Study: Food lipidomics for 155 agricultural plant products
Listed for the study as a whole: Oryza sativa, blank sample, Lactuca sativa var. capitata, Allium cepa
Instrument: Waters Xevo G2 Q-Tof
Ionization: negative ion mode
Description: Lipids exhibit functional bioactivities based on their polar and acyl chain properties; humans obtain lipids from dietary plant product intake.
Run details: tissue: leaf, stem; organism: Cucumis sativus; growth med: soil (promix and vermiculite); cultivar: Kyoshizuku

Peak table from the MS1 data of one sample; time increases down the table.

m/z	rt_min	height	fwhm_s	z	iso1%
199.806	14.43	4.0e2	3	-	-
243.901	14.43	3.8e2	3	-	-
146.964	14.44	3.5e2	1	-	-
125.875	14.44	2.1e2	3	-	-
168.885	14.44	2.0e2	4	-	-
210.952	14.44	4.2e2	2	-	-
322.715	14.45	3.4e2	4	-	-
143.863	14.45	3.1e2	2	-	-
257.825	14.46	2.7e2	2	-	-
148.054	14.46	2.7e2	1	-	-
197.809	14.47	7.9e2	3	-	-
144.880	14.47	3.9e2	2	-	-
160.842	14.47	3.7e2	2	-	-
214.880	14.47	2.8e2	2	-	-
206.972	14.47	3.5e2	2	-	-
168.889	14.48	2.5e2	2	-	-
187.874	14.48	2.6e2	1	-	-
100.935	14.49	3.8e2	2	-	-
123.056	14.49	2.4e2	2	-	-
341.050	14.49	2.0e2	1	-	-
